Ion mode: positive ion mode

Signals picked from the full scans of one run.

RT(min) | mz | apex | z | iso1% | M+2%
4.52 | 801.232 | 3.6e1 | - | - | -
4.52 | 778.082 | 7.1e0 | - | - | -
4.52 | 172.002 | 5.1e0 | - | - | -
4.53 | 686.149 | 1.1e1 | - | - | -
4.54 | 102.097 | 2.6e1 | - | - | -
4.54 | 667.108 | 9.1e0 | - | - | -
4.58 | 201.014 | 1.8e1 | - | - | -
4.58 | 158.005 | 8.5e0 | - | - | -
4.58 | 143.970 | 6.1e0 | - | - | -
4.58 | 654.154 | 1.4e1 | - | - | -
4.58 | 303.889 | 4.2e0 | - | - | -
4.59 | 155.004 | 3.3e1 | - | - | -
4.59 | 186.960 | 2.1e1 | - | - | -
4.60 | 159.977 | 6.8e0 | - | - | -
4.60 | 139.022 | 4.9e0 | - | - | -
4.61 | 625.189 | 1.9e1 | - | - | -
4.61 | 114.974 | 8.4e0 | - | - | -
4.61 | 165.988 | 5.1e0 | - | - | -
4.62 | 582.169 | 4.2e1 | - | - | -
4.62 | 142.958 | 5.3e0 | - | - | -
4.63 | 347.175 | 4.3e1 | - | - | -
4.63 | 111.987 | 1.7e1 | - | - | -
4.63 | 115.968 | 1.3e1 | - | - | -
4.63 | 107.074 | 9.1e0 | - | - | -
4.63 | 185.989 | 1.8e1 | - | - | -
4.64 | 110.022 | 1.6e1 | - | - | -
4.65 | 520.210 | 3.1e1 | - | - | -
4.65 | 468.250 | 2.5e1 | - | - | -
4.65 | 182.990 | 2.2e1 | - | - | -
4.66 | 341.141 | 2.5e1 | - | - | -
4.66 | 184.988 | 1.1e1 | - | - | -
4.67 | 115.973 | 1.0e1 | - | - | -
4.71 | 128.957 | 4.2e1 | - | - | -
4.71 | 201.018 | 2.0e1 | - | - | -
4.72 | 110.025 | 1.3e1 | - | - | -
4.72 | 159.967 | 1.1e1 | - | - | -
4.73 | 448.103 | 2.8e1 | - | - | -
4.73 | 595.180 | 2.7e1 | - | - | -
4.74 | 655.194 | 2.5e1 | - | - | -
4.75 | 155.004 | 4.2e1 | - | - | -
4.76 | 130.974 | 3.5e1 | - | - | -
4.76 | 102.032 | 5.9e0 | - | - | -
4.78 | 801.241 | 1.4e1 | - | - | -
4.78 | 111.523 | 6.1e0 | - | - | -
4.79 | 172.002 | 7.1e0 | - | - | -
4.79 | 130.970 | 3.2e1 | - | - | -
4.82 | 185.997 | 1.5e1 | - | - | -
4.82 | 149.965 | 8.3e0 | - | - | -
4.83 | 207.068 | 2.4e1 | - | - | -
4.83 | 501.248 | 4.1e0 | - | - | -
4.85 | 678.097 | 3.5e1 | - | - | -
4.86 | 595.169 | 3.1e1 | - | - | -
4.86 | 813.181 | 2.7e1 | - | - | -
4.86 | 886.166 | 6.1e0 | - | - | -
4.87 | 770.885 | 1.4e1 | - | - | -
4.87 | 141.002 | 5.1e0 | - | - | -
4.88 | 139.996 | 1.0e1 | - | - | -
4.89 | 648.084 | 2.4e1 | - | - | -
4.89 | 785.205 | 1.8e1 | - | - | -
4.90 | 130.975 | 3.8e1 | - | - | -
4.90 | 110.023 | 2.1e1 | - | - | -
4.90 | 596.184 | 1.2e1 | - | - | -
4.92 | 657.210 | 1.3e1 | - | - | -
4.93 | 139.977 | 1.3e1 | - | - | -
4.93 | 145.934 | 9.1e0 | - | - | -
4.96 | 155.008 | 3.6e1 | - | - | -
4.96 | 201.016 | 3.0e1 | - | - | -
4.96 | 100.513 | 1.2e1 | - | - | -
4.96 | 303.895 | 6.1e0 | - | - | -
4.99 | 803.424 | 6.1e0 | - | - | -
5.01 | 102.096 | 2.7e1 | - | - | -
5.01 | 581.188 | 1.4e1 | - | - | -
5.02 | 111.520 | 6.9e0 | - | - | -
5.04 | 594.288 | 1.4e1 | - | - | -
5.07 | 114.974 | 1.6e1 | - | - | -
5.08 | 100.515 | 1.2e1 | - | - | -
5.09 | 581.202 | 4.1e0 | - | - | -
5.10 | 100.015 | 7.1e0 | - | - | -
5.12 | 159.970 | 1.2e1 | - | - | -
5.12 | 596.183 | 3.0e1 | - | - | -
5.12 | 569.204 | 2.2e1 | - | - | -
5.12 | 114.970 | 9.1e0 | - | - | -
5.14 | 186.965 | 2.2e1 | - | - | -
5.14 | 172.001 | 1.0e1 | - | - | -
5.14 | 117.963 | 8.1e0 | - | - | -
5.15 | 552.278 | 6.1e0 | - | - | -
5.15 | 127.976 | 4.1e0 | - | - | -
5.16 | 639.197 | 3.5e1 | - | - | -
5.16 | 110.022 | 1.7e1 | - | - | -
5.18 | 112.018 | 2.6e1 | - | - | -
5.18 | 655.197 | 1.4e1 | - | - | -
5.18 | 130.016 | 6.1e0 | - | - | -
5.18 | 102.026 | 4.1e0 | - | - | -
5.18 | 111.983 | 1.4e1 | - | - | -
5.22 | 463.121 | 7.6e0 | - | - | -
5.22 | 145.965 | 6.8e0 | - | - | -
5.23 | 117.965 | 7.1e0 | - | - | -
5.24 | 891.215 | 3.5e1 | - | - | -
5.24 | 145.939 | 1.0e1 | - | - | -
5.25 | 102.097 | 2.5e1 | - | - | -
5.26 | 456.245 | 8.1e0 | - | - | -
5.27 | 155.976 | 4.1e0 | - | - | -
5.28 | 401.158 | 9.1e0 | - | - | -
5.29 | 551.280 | 8.1e0 | - | - | -
5.29 | 508.136 | 7.6e0 | - | - | -
5.30 | 245.013 | 5.1e0 | - | - | -
5.31 | 757.210 | 2.6e1 | - | - | -
5.31 | 143.969 | 1.2e1 | - | - | -
5.31 | 509.131 | 1.0e1 | - | - | -
5.32 | 100.511 | 1.1e1 | - | - | -
5.34 | 112.983 | 4.1e0 | - | - | -
5.34 | 846.211 | 3.1e1 | - | - | -
5.34 | 182.990 | 2.4e1 | - | - | -
5.35 | 847.236 | 1.3e1 | - | - | -
5.37 | 112.971 | 9.1e0 | - | - | -
5.39 | 114.981 | 9.7e0 | - | - | -
5.40 | 111.525 | 9.2e0 | - | - | -
5.40 | 111.984 | 2.1e1 | - | - | -
5.40 | 101.056 | 3.0e0 | - | - | -
5.41 | 112.019 | 2.0e1 | - | - | -
5.42 | 149.958 | 1.0e1 | - | - | -
5.43 | 112.520 | 4.1e0 | - | - | -
5.44 | 508.129 | 6.1e0 | - | - | -
5.45 | 139.969 | 1.4e1 | - | - | -
5.45 | 117.958 | 8.1e0 | - | - | -
5.45 | 149.033 | 7.1e0 | - | - | -
5.45 | 550.232 | 5.1e0 | - | - | -
5.45 | 101.513 | 3.0e0 | - | - | -
5.46 | 112.524 | 6.7e0 | - | - | -
5.46 | 479.165 | 4.1e0 | - | - | -
5.48 | 186.965 | 2.7e1 | - | - | -
5.48 | 100.514 | 1.1e1 | - | - | -
5.48 | 107.078 | 7.1e0 | - | - | -
5.48 | 509.144 | 7.1e0 | - | - | -
5.49 | 744.218 | 3.2e1 | - | - | -
5.52 | 516.176 | 2.0e1 | - | - | -
5.52 | 671.205 | 1.7e1 | - | - | -
5.52 | 963.298 | 1.5e1 | - | - | -
5.53 | 137.991 | 5.1e0 | - | - | -
5.54 | 182.988 | 3.0e1 | - | - | -
5.54 | 100.511 | 1.2e1 | - | - | -
5.55 | 680.201 | 9.1e0 | - | - | -
5.56 | 153.130 | 4.1e0 | - | - | -
5.56 | 110.023 | 1.9e1 | - | - | -
5.56 | 171.996 | 8.1e0 | - | - | -
5.59 | 102.095 | 3.1e1 | - | - | -
5.59 | 100.514 | 1.2e1 | - | - | -
5.59 | 112.522 | 5.5e0 | - | - | -
5.61 | 100.019 | 6.1e0 | - | - | -
5.62 | 491.125 | 6.1e0 | - | - | -
5.62 | 660.199 | 3.6e1 | - | - | -
5.62 | 111.991 | 2.3e1 | - | - | -
5.62 | 468.243 | 2.1e1 | - | - | -
5.64 | 117.960 | 8.0e0 | - | - | -
5.66 | 114.971 | 1.1e1 | - | - | -
5.66 | 140.983 | 6.1e0 | - | - | -
5.66 | 283.157 | 5.1e0 | - | - | -
5.67 | 169.984 | 1.4e1 | - | - | -
5.67 | 186.965 | 3.2e1 | - | - | -
5.68 | 110.021 | 2.0e1 | - | - | -
5.68 | 769.205 | 8.1e0 | - | - | -
5.69 | 100.516 | 1.2e1 | - | - | -
5.69 | 303.891 | 6.1e0 | - | - | -
5.70 | 153.015 | 7.1e0 | - | - | -
5.70 | 567.168 | 7.1e0 | - | - | -
5.70 | 128.033 | 5.1e0 | - | - | -
5.73 | 185.991 | 2.1e1 | - | - | -
5.73 | 580.137 | 9.1e0 | - | - | -
5.73 | 688.190 | 6.1e0 | - | - | -
5.73 | 186.963 | 2.7e1 | - | - | -
5.74 | 110.024 | 1.8e1 | - | - | -
5.74 | 139.996 | 1.0e1 | - | - | -
5.74 | 110.527 | 4.1e0 | - | - | -
5.75 | 241.895 | 1.2e1 | - | - | -
5.75 | 107.073 | 5.1e0 | - | - | -
5.76 | 201.022 | 2.6e1 | - | - | -
5.76 | 140.994 | 5.0e0 | - | - | -
5.77 | 142.966 | 1.4e1 | - | - | -
5.78 | 177.060 | 4.1e0 | - | - | -
5.78 | 114.972 | 1.0e1 | - | - | -
5.78 | 102.012 | 6.1e0 | - | - | -
5.79 | 153.011 | 5.1e0 | - | - | -
5.79 | 129.957 | 5.1e0 | - | - | -
5.80 | 155.008 | 3.4e1 | - | - | -
5.80 | 242.905 | 5.1e0 | - | - | -
5.82 | 112.521 | 7.1e0 | - | - | -
5.82 | 102.513 | 4.1e0 | - | - | -
5.83 | 139.969 | 1.3e1 | - | - | -
5.83 | 801.215 | 7.1e0 | - | - | -
5.83 | 113.021 | 6.5e0 | - | - | -
5.84 | 100.514 | 1.5e1 | - | - | -
5.84 | 219.115 | 1.3e1 | - | - | -
5.85 | 111.985 | 2.0e1 | - | - | -
5.85 | 1544.046 | 1.5e1 | - | - | -
5.85 | 159.975 | 1.1e1 | - | - | -
5.85 | 114.966 | 7.1e0 | - | - | -
5.86 | 156.978 | 1.1e1 | - | - | -
5.86 | 469.254 | 5.6e0 | - | - | -
5.87 | 100.015 | 6.0e0 | - | - | -
5.88 | 102.956 | 4.1e0 | - | - | -
5.89 | 237.963 | 3.3e1 | - | - | -
5.89 | 112.024 | 2.5e1 | - | - | -
5.89 | 139.045 | 2.7e1 | - | - | -
5.90 | 121.036 | 1.2e1 | - | - | -
5.91 | 201.014 | 2.7e1 | - | - | -
5.91 | 117.943 | 7.1e0 | - | - | -
5.92 | 982.822 | 5.1e0 | - | - | -
5.93 | 182.992 | 2.8e1 | - | - | -
5.95 | 185.991 | 2.0e1 | - | - | -
5.95 | 139.969 | 1.0e1 | - | - | -
5.98 | 100.511 | 1.4e1 | - | - | -
6.00 | 111.523 | 8.1e0 | - | - | -
6.00 | 572.331 | 5.1e0 | - | - | -
6.00 | 111.986 | 1.9e1 | - | - | -
6.00 | 159.970 | 1.3e1 | - | - | -
6.01 | 110.024 | 1.8e1 | - | - | -
6.01 | 112.958 | 5.1e0 | - | - | -
6.01 | 208.943 | 4.1e0 | - | - | -
6.04 | 115.971 | 1.9e1 | - | - | -
6.05 | 142.965 | 1.3e1 | - | - | -
6.05 | 157.005 | 4.1e0 | - | - | -
6.07 | 117.966 | 7.1e0 | - | - | -
6.08 | 155.005 | 3.5e1 | - | - | -
6.08 | 236.939 | 6.1e0 | - | - | -
6.08 | 113.024 | 6.1e0 | - | - | -
6.08 | 982.831 | 5.3e0 | - | - | -
6.09 | 100.013 | 4.1e0 | - | - | -
6.10 | 111.986 | 2.1e1 | - | - | -
6.11 | 182.990 | 2.7e1 | - | - | -
6.11 | 153.135 | 7.1e0 | - | - | -
6.11 | 630.153 | 8.1e0 | - | - | -
6.12 | 689.215 | 1.5e1 | - | - | -
6.12 | 112.963 | 1.4e1 | - | - | -
6.13 | 186.961 | 2.9e1 | - | - | -
6.15 | 110.021 | 2.0e1 | - | - | -
6.16 | 211.138 | 1.8e1 | - | - | -
6.16 | 114.970 | 1.0e1 | - | - | -
6.16 | 138.974 | 4.1e0 | - | - | -
6.16 | 111.525 | 8.1e0 | - | - | -
6.17 | 208.948 | 4.1e0 | - | - | -
6.18 | 126.965 | 4.1e0 | - | - | -
6.20 | 111.518 | 9.1e0 | - | - | -
6.20 | 983.127 | 4.1e0 | - | - | -
6.21 | 117.963 | 8.1e0 | - | - | -
6.22 | 110.020 | 2.3e1 | - | - | -
6.22 | 183.994 | 5.1e0 | - | - | -
6.22 | 101.512 | 5.1e0 | - | - | -
6.22 | 139.968 | 1.4e1 | - | - | -
6.23 | 478.166 | 6.1e0 | - | - | -
6.23 | 102.512 | 5.1e0 | - | - | -
6.25 | 110.523 | 3.9e0 | - | - | -
6.29 | 176.974 | 7.1e0 | - | - | -
6.29 | 117.938 | 7.1e0 | - | - | -
6.31 | 201.014 | 2.9e1 | - | - | -
6.31 | 102.097 | 2.5e1 | - | - | -
6.31 | 184.983 | 1.6e1 | - | - | -
6.33 | 102.016 | 5.1e0 | - | - | -
6.33 | 172.006 | 1.3e1 | - | - | -
6.33 | 101.507 | 5.1e0 | - | - | -
6.35 | 442.280 | 1.9e1 | - | - | -
6.35 | 131.975 | 8.4e0 | - | - | -
6.36 | 153.136 | 4.1e0 | - | - | -
6.37 | 159.973 | 7.5e0 | - | - | -
6.38 | 115.971 | 1.9e1 | - | - | -
6.38 | 111.985 | 1.7e1 | - | - | -
6.38 | 169.985 | 1.6e1 | - | - | -
6.38 | 117.966 | 9.1e0 | - | - | -
6.38 | 244.998 | 4.1e0 | - | - | -
6.39 | 110.020 | 2.1e1 | - | - | -
6.40 | 182.987 | 3.0e1 | - | - | -
6.41 | 130.010 | 6.1e0 | - | - | -
6.42 | 112.523 | 4.8e0 | - | - | -
6.44 | 241.887 | 1.5e1 | - | - | -
6.44 | 145.934 | 1.1e1 | - | - | -
6.44 | 269.135 | 9.9e0 | - | - | -
6.45 | 102.093 | 2.6e1 | - | - | -
6.45 | 111.523 | 8.1e0 | - | - | -
6.47 | 155.009 | 3.3e1 | - | - | -
6.48 | 130.974 | 3.3e1 | - | - | -
6.48 | 130.016 | 6.1e0 | - | - | -
6.49 | 100.512 | 1.7e1 | - | - | -
6.49 | 169.979 | 1.5e1 | - | - | -
6.49 | 731.231 | 4.1e0 | - | - | -
6.49 | 575.169 | 4.1e0 | - | - | -
6.50 | 128.955 | 4.2e1 | - | - | -
6.52 | 100.010 | 4.1e0 | - | - | -
6.52 | 153.007 | 4.1e0 | - | - | -
6.53 | 223.994 | 7.1e0 | - | - | -
6.53 | 391.291 | 4.1e0 | - | - | -
6.53 | 102.132 | 3.9e0 | - | - | -
6.55 | 139.971 | 1.7e1 | - | - | -
6.55 | 184.985 | 1.0e1 | - | - | -
6.55 | 121.963 | 6.1e0 | - | - | -
6.55 | 133.100 | 4.4e0 | - | - | -
6.56 | 185.989 | 2.0e1 | - | - | -
6.56 | 102.032 | 5.1e0 | - | - | -
6.58 | 156.968 | 6.1e0 | - | - | -
6.59 | 367.278 | 4.1e0 | - | - | -
6.60 | 111.989 | 2.2e1 | - | - | -
6.61 | 158.003 | 1.2e1 | - | - | -
6.61 | 109.028 | 4.1e0 | - | - | -
6.62 | 141.003 | 9.1e0 | - | - | -
6.63 | 115.967 | 2.0e1 | - | - | -
6.63 | 143.966 | 1.1e1 | - | - | -
6.63 | 111.523 | 1.1e1 | - | - | -
6.63 | 137.990 | 7.1e0 | - | - | -
6.63 | 117.937 | 6.0e0 | - | - | -
6.64 | 114.976 | 1.1e1 | - | - | -
6.64 | 241.888 | 1.1e1 | - | - | -
6.64 | 782.275 | 6.1e0 | - | - | -
6.66 | 112.020 | 3.7e1 | - | - | -
6.66 | 208.941 | 6.1e0 | - | - | -
6.66 | 113.020 | 9.1e0 | - | - | -
6.67 | 102.017 | 5.1e0 | - | - | -
6.68 | 185.993 | 1.9e1 | - | - | -
6.68 | 129.959 | 8.1e0 | - | - | -
6.70 | 201.015 | 2.9e1 | - | - | -
6.70 | 111.987 | 2.1e1 | - | - | -
6.70 | 159.971 | 1.6e1 | - | - | -
6.70 | 171.994 | 6.3e0 | - | - | -
6.70 | 112.522 | 4.1e0 | - | - | -
6.71 | 144.992 | 5.1e0 | - | - | -
6.71 | 186.963 | 3.8e1 | - | - | -
6.71 | 126.955 | 4.1e0 | - | - | -
6.72 | 149.959 | 1.2e1 | - | - | -
6.72 | 184.999 | 1.0e1 | - | - | -
6.73 | 100.513 | 1.7e1 | - | - | -
6.74 | 139.959 | 7.1e0 | - | - | -
6.75 | 143.971 | 1.2e1 | - | - | -
6.75 | 158.010 | 1.1e1 | - | - | -
6.75 | 101.016 | 4.3e0 | - | - | -
6.76 | 112.968 | 1.2e1 | - | - | -
6.77 | 156.970 | 9.1e0 | - | - | -
6.79 | 142.962 | 1.4e1 | - | - | -
6.79 | 121.964 | 5.1e0 | - | - | -
6.79 | 131.973 | 5.1e0 | - | - | -
6.82 | 182.990 | 2.8e1 | - | - | -
6.82 | 111.985 | 2.5e1 | - | - | -
6.82 | 126.961 | 1.0e1 | - | - | -
6.82 | 102.095 | 3.0e1 | - | - | -
6.82 | 169.982 | 1.5e1 | - | - | -
6.82 | 112.523 | 5.1e0 | - | - | -
6.84 | 113.021 | 6.1e0 | - | - | -
6.86 | 241.890 | 1.4e1 | - | - | -
6.86 | 158.006 | 1.1e1 | - | - | -
6.86 | 137.991 | 6.1e0 | - | - | -
6.87 | 111.988 | 2.6e1 | - | - | -
6.88 | 139.963 | 1.3e1 | - | - | -
6.88 | 140.999 | 1.0e1 | - | - | -
6.88 | 107.072 | 4.1e0 | - | - | -
6.88 | 184.984 | 1.1e1 | - | - | -
6.88 | 143.041 | 4.1e0 | - | - | -
6.89 | 145.966 | 1.1e1 | - | - | -
6.89 | 117.933 | 5.1e0 | - | - | -
6.91 | 208.956 | 1.0e1 | - | - | -
6.91 | 100.015 | 5.1e0 | - | - | -
6.91 | 125.969 | 3.0e0 | - | - | -
6.92 | 126.964 | 6.1e0 | - | - | -
6.92 | 173.003 | 4.1e0 | - | - | -
6.92 | 102.011 | 4.1e0 | - | - | -
6.93 | 171.998 | 1.2e1 | - | - | -
6.93 | 199.013 | 4.1e0 | - | - | -
6.95 | 186.965 | 3.7e1 | - | - | -
6.95 | 142.969 | 9.1e0 | - | - | -
6.96 | 182.993 | 4.0e1 | - | - | -
6.97 | 184.991 | 1.3e1 | - | - | -
6.97 | 127.966 | 6.1e0 | - | - | -
6.99 | 201.016 | 3.4e1 | - | - | -
6.99 | 101.017 | 3.7e0 | - | - | -
7.00 | 126.959 | 8.1e0 | - | - | -
7.00 | 202.014 | 4.1e0 | - | - | -
7.01 | 111.524 | 1.6e1 | - | - | -
7.01 | 165.989 | 8.1e0 | - | - | -
7.01 | 147.976 | 4.1e0 | - | - | -
7.02 | 115.971 | 2.0e1 | - | - | -
7.02 | 171.993 | 8.0e0 | - | - | -
7.03 | 145.966 | 6.1e0 | - | - | -
7.04 | 185.991 | 1.7e1 | - | - | -
7.04 | 330.089 | 1.6e1 | - | - | -
7.04 | 149.962 | 1.1e1 | - | - | -
7.04 | 153.014 | 5.1e0 | - | - | -
7.04 | 137.993 | 5.1e0 | - | - | -
7.05 | 182.988 | 3.3e1 | - | - | -
7.05 | 100.015 | 4.1e0 | - | - | -
7.07 | 159.970 | 1.2e1 | - | - | -
7.07 | 430.011 | 7.2e0 | - | - | -
7.08 | 201.015 | 2.8e1 | - | - | -
7.08 | 142.967 | 1.1e1 | - | - | -
7.08 | 145.938 | 9.7e0 | - | - | -
7.09 | 169.981 | 1.8e1 | - | - | -
7.09 | 143.964 | 1.7e1 | - | - | -
7.09 | 601.327 | 6.1e0 | - | - | -
7.10 | 115.968 | 1.5e1 | - | - | -
7.10 | 549.140 | 7.8e0 | - | - | -
7.11 | 130.012 | 8.1e0 | - | - | -
7.12 | 385.166 | 3.6e1 | - | - | -
7.12 | 365.151 | 2.9e1 | - | - | -
7.12 | 135.124 | 1.5e1 | - | - | -
7.12 | 171.101 | 1.0e1 | - | - | -
7.12 | 603.430 | 6.1e0 | - | - | -
